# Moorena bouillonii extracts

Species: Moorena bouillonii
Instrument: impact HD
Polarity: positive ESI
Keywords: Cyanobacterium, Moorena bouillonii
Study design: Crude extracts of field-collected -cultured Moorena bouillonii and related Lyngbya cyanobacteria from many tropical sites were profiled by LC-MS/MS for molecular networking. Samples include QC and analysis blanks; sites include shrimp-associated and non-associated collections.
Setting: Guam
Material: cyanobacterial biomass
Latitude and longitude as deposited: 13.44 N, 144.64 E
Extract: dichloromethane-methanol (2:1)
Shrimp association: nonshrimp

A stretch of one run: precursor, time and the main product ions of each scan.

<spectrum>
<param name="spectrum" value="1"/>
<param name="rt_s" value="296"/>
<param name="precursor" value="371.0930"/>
<peak_mz>73.0137 91.0266 149.0205 167.0339 169.0167 250.9518 266.0046 266.9842 267.9825 268.9643 269.9632 281.0374 283.0204 284.0204 284.9963 285.9972 286.9940 299.0505 300.0512 301.0449 303.0081 355.0643</peak_mz>
<y>26 11 10 16 5 5 6 45 12 35 9 18 14 5 100 37 15 57 8 5 13 8</y>
</spectrum>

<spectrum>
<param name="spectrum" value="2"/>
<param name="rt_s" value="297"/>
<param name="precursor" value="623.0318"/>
<peak_mz>289.9322 290.9148 291.9268 331.9437 333.9390 351.9503 353.9475 393.9636 413.9706 415.9668 455.9830 457.9791 475.9891 477.9850 478.9842 540.0038 541.0063 558.0148 623.0317</peak_mz>
<y>6 4 4 10 4 8 5 23 14 13 20 6 20 37 4 91 11 30 100</y>
</spectrum>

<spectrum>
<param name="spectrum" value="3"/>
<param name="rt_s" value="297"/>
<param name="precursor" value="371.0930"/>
<peak_mz>73.0129 91.0267 149.0213 167.0351 225.0274 250.9526 266.9852 267.9859 268.9658 269.9688 281.0376 283.0235 284.9965 285.9961 286.9925 299.0500 300.0507 303.0093 355.0616</peak_mz>
<y>16 7 13 14 4 4 44 9 28 8 13 12 100 16 9 46 10 9 9</y>
</spectrum>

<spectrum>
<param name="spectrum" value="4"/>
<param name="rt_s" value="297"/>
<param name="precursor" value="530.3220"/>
<peak_mz>111.0160 112.0191 113.0204 121.0378 122.0414 170.1321 182.0987 191.0472 277.2337 298.1879 299.1852 339.1974 341.1948 362.2360 363.2379 383.2502 410.2919 435.2530 447.2154 494.3601 496.3727 497.3746 507.2707 515.2435 517.3090 528.3074 528.5580 530.3215</peak_mz>
<y>9 1 1 2 1 1 1 1 1 1 1 1 2 5 1 2 1 1 1 1 7 2 1 1 1 1 1 100</y>
</spectrum>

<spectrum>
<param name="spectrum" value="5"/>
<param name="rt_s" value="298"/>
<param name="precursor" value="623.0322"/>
<peak_mz>269.9236 287.9355 289.9301 290.9152 291.9275 331.9438 333.9399 351.9514 353.9480 373.9558 393.9641 413.9702 415.9665 455.9830 457.9785 475.9902 477.9860 540.0035 541.0058 558.0148 623.0314</peak_mz>
<y>4 4 6 4 4 11 4 7 4 4 20 13 11 18 6 19 35 87 9 29 100</y>
</spectrum>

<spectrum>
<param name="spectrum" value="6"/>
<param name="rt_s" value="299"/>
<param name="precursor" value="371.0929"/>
<peak_mz>73.0128 81.0388 132.9913 149.0220 167.0328 169.0135 225.0280 250.9509 265.0062 266.9844 267.9835 268.9633 269.9657 281.0397 283.0185 284.9966 285.9950 286.9947 299.0511 300.0490 301.0392 303.0089 355.0590 357.0592</peak_mz>
<y>24 6 4 10 10 5 12 7 4 49 18 29 6 11 11 100 22 8 42 7 7 12 9 5</y>
</spectrum>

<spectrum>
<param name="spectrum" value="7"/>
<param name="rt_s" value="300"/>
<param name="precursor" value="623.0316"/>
<peak_mz>269.9231 287.9350 289.9299 291.9263 329.9493 331.9439 333.9390 351.9516 353.9472 373.9563 393.9641 395.9595 413.9709 415.9662 455.9830 457.9790 475.9902 477.9857 540.0037 541.0067 558.0149 623.0317</peak_mz>
<y>4 4 7 4 4 11 4 8 4 4 22 5 14 13 18 6 22 35 90 10 29 100</y>
</spectrum>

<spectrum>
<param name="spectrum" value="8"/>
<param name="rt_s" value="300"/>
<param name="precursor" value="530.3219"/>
<peak_mz>81.0372 111.0164 121.0383 135.0913 191.0467 209.0593 341.1964 362.2369 363.2346 410.2966 411.2950 473.3754 489.3743 494.3553 496.3717 497.3755 528.5522 530.3214</peak_mz>
<y>1 8 1 1 2 1 1 3 2 10 1 1 2 1 19 4 1 100</y>
</spectrum>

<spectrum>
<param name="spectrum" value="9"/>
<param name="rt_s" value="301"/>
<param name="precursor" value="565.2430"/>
<peak_mz>109.0370 166.0617 288.1454 289.1500 297.1873 344.1707 410.2963 442.3226 452.2182 488.2180 492.2125 493.2518 494.3541 496.3747 497.3805 503.2431 504.2440 521.2539 522.2539 526.3837 527.3552 528.3660 529.3717 530.3821 537.2476 562.1240 563.1295 565.2432</peak_mz>
<y>6 5 10 8 6 18 10 6 7 5 10 13 7 27 7 30 17 28 8 12 5 20 7 11 9 8 15 100</y>
</spectrum>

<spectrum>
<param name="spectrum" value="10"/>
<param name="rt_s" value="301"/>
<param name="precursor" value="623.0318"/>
<peak_mz>125.9655 269.9225 289.9301 290.9155 291.9265 329.9486 331.9442 333.9396 351.9514 373.9560 393.9632 395.9589 413.9699 415.9654 455.9823 457.9795 475.9896 477.9858 478.9834 540.0040 541.0060 558.0153 559.0200 623.0317</peak_mz>
<y>4 5 6 4 4 4 11 4 8 4 23 4 13 13 18 6 22 35 4 88 10 31 4 100</y>
</spectrum>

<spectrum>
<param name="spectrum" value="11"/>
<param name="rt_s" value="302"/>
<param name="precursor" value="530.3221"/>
<peak_mz>95.0536 111.0161 112.0188 121.0382 122.0395 191.0514 193.1032 297.1842 299.1814 341.1962 362.2341 410.2971 411.3025 412.3115 489.3713 490.3708 494.3561 496.3736 497.3763 498.3758 528.5464 530.3207</peak_mz>
<y>2 18 2 10 2 2 2 1 2 5 3 14 2 2 4 2 4 36 6 3 2 100</y>
</spectrum>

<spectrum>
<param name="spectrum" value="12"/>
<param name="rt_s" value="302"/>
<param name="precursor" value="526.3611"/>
<peak_mz>111.0157 121.0383 121.0751 297.1848 339.2005 488.3675 489.3701 490.3749</peak_mz>
<y>48 17 4 10 7 100 25 4</y>
</spectrum>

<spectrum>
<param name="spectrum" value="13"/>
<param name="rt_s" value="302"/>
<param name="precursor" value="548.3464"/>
<peak_mz>95.0540 116.0436 207.0823 210.1298 383.2483 426.2913 427.2973 460.3347 492.3471 512.3661 513.3699 514.3787 517.3087 545.4285 546.4130</peak_mz>
<y>4 11 5 5 7 63 18 11 5 100 32 9 5 6 18</y>
</spectrum>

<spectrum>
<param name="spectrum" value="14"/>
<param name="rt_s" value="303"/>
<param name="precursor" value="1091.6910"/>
<peak_mz>100.0805 114.0635 116.0446 126.0286 142.0620 144.0414 181.0782 197.1077 211.1265 213.1060 214.1115 294.1689 326.1976 327.2013 340.2179 439.2878 1059.6582</peak_mz>
<y>5 5 7 7 17 16 11 5 13 38 6 33 100 9 4 4 7</y>
</spectrum>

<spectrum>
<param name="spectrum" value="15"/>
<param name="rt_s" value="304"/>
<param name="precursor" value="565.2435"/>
<peak_mz>210.1279 288.1431 299.1791 344.1734 410.2948 420.2296 452.2149 473.3796 477.2632 492.2112 493.2532 494.2543 494.3606 496.3702 503.2448 504.2427 505.2559 506.2273 521.2562 522.2553 526.3521 527.3909 528.3610 532.3428 537.2437 562.1188 562.4260 565.2413</peak_mz>
<y>3 11 3 3 4 5 6 4 6 4 13 4 17 14 22 13 4 4 16 5 4 4 8 4 11 4 5 100</y>
</spectrum>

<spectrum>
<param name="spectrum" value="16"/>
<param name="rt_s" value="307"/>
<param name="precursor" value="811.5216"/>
<peak_mz>121.0400 213.1420 243.0665 309.2314 413.2125 453.2102 495.2856 513.2279 517.3788 525.3011 527.2812 553.2913 563.3896 569.2873 584.3162 597.3226 598.3227 616.3007 639.3826 653.3954 667.3989 681.4146 695.4366 729.4310 737.4467 738.4550 793.5126 811.5184</peak_mz>
<y>6 7 9 7 21 12 11 6 7 6 11 6 9 7 5 28 12 6 13 14 5 13 11 6 31 15 11 100</y>
</spectrum>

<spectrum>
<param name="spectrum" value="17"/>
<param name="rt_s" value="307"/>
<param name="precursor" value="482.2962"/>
<peak_mz>364.3136 365.3128 400.2898 446.3173</peak_mz>
<y>100 23 10 15</y>
</spectrum>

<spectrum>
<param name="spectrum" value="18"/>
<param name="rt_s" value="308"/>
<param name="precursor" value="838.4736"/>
<peak_mz>100.0825 104.0418 116.0439 128.0801 156.0787 157.0813 182.0975 183.1000 201.1054 213.1433 243.1534 246.0984 567.3708 570.3146 654.3549 685.3858 717.3885 717.8840 718.3923 718.8921 774.9321 775.4269 775.9191 781.4431 812.4812 813.4832 836.4786 838.4807</peak_mz>
<y>69 11 26 46 100 9 55 10 28 28 49 9 7 19 10 8 29 12 15 7 21 16 13 9 16 11 26 27</y>
</spectrum>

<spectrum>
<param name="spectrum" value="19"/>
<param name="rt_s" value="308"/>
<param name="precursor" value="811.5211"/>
<peak_mz>100.0825 156.0776 243.0670 315.0894 371.1622 411.1903 413.2100 414.2130 441.2078 453.2125 495.2920 509.2615 525.3041 527.2739 597.3257 598.3278 639.3770 653.3866 667.4019 681.4192 682.4255 725.4520 728.4332 737.4484 738.4514 793.5190 794.5188 811.5223</peak_mz>
<y>5 6 16 6 5 5 22 8 5 5 19 8 5 9 26 13 8 11 9 22 6 6 5 56 15 15 5 100</y>
</spectrum>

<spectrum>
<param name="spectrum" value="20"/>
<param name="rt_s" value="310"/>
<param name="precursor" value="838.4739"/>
<peak_mz>100.0825 116.0425 128.0822 156.0786 163.9982 182.0975 183.0987 201.1061 213.1407 243.1560 244.1575 246.0950 570.3107 571.3264 622.2970 675.3587 685.3923 717.3904 717.8928 718.3906 719.3911 727.4277 774.9136 775.4244 775.9230 812.4802 836.4799 838.4726</peak_mz>
<y>61 19 25 100 6 43 8 19 23 51 7 6 8 8 5 7 6 14 11 6 6 5 14 16 7 16 15 33</y>
</spectrum>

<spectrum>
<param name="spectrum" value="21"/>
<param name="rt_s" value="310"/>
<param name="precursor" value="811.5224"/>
<peak_mz>128.0848 156.0784 243.0684 244.0729 413.2047 453.2024 454.2049 495.2939 509.2682 510.2877 512.2855 525.3002 527.2825 569.2990 597.3264 625.3531 653.3925 681.4122 695.4276 737.4487 738.4539 739.4508 793.5024 794.5272 795.5141 809.4935 811.5199</peak_mz>
<y>5 5 11 5 10 18 7 17 9 5 5 9 7 10 15 5 7 7 5 100 50 10 11 6 6 4 92</y>
</spectrum>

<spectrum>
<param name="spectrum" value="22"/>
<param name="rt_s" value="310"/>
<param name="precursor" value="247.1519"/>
<peak_mz>83.0295 107.0320 124.0605 125.0624 148.0626 165.0904</peak_mz>
<y>6 5 100 10 26 10</y>
</spectrum>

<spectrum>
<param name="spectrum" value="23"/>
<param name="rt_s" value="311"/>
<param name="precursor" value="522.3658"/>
<peak_mz>400.3122 401.3157 486.3877 487.3920 488.3973</peak_mz>
<y>47 12 100 31 4</y>
</spectrum>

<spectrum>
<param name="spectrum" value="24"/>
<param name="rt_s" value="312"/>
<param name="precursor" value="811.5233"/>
<peak_mz>243.0689 315.0928 413.2073 441.2062 453.2073 486.3896 495.2915 496.2985 509.2731 512.2875 525.2982 569.2917 584.3125 597.3240 598.3259 637.3915 638.4031 654.3926 667.4069 668.4044 681.4187 682.4189 737.4487 738.4512 739.4542 793.5059 794.5167 811.5215</peak_mz>
<y>12 6 19 6 7 11 17 7 7 6 7 13 9 21 7 15 7 6 9 6 8 6 56 21 10 11 6 100</y>
</spectrum>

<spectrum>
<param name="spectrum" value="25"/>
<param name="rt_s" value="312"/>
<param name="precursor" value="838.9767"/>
<peak_mz>100.0824 116.0434 128.0815 150.0676 156.0791 182.0976 201.1066 213.1433 243.1562 244.1593 264.1130 397.2989 457.2705 486.3861 570.3191 596.3085 685.3760 717.8924 774.9170 775.4214 775.9247 781.4476 795.9493 796.4714 812.4779 813.4818 836.4844 838.9793</peak_mz>
<y>38 19 41 9 100 41 16 24 43 12 8 9 9 12 13 7 9 12 16 11 8 8 7 7 12 7 26 23</y>
</spectrum>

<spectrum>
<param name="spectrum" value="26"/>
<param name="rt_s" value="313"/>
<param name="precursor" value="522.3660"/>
<peak_mz>400.3118 401.3148 486.3875 487.3914 488.3940</peak_mz>
<y>47 12 100 33 5</y>
</spectrum>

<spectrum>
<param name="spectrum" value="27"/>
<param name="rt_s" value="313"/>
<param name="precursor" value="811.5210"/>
<peak_mz>321.1930 453.2018 486.3893 487.3929 495.2898 496.2917 522.3729 527.2800 569.2900 570.2968 584.3182 597.3307 616.3085 625.3514 637.3922 638.3917 639.3853 653.3858 654.3958 667.4056 681.4258 709.4131 737.4431 738.4474 739.4577 793.5066 794.5029 811.5204</peak_mz>
<y>4 12 12 5 42 14 6 5 25 9 13 5 3 6 17 6 6 10 7 9 4 7 42 19 7 9 6 100</y>
</spectrum>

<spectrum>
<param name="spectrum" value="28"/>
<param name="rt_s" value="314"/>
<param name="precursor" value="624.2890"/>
<peak_mz>477.9856 540.0040 622.0288</peak_mz>
<y>4 12 100</y>
</spectrum>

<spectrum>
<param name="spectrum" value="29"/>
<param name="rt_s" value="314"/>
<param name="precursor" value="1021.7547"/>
<peak_mz>400.3109 486.3880 487.3919 488.3942 522.3658 523.3691 524.3643</peak_mz>
<y>4 100 27 4 59 17 17</y>
</spectrum>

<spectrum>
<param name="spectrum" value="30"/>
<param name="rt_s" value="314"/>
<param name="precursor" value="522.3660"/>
<peak_mz>400.3116 401.3149 486.3875 487.3910 488.3941</peak_mz>
<y>47 13 100 31 5</y>
</spectrum>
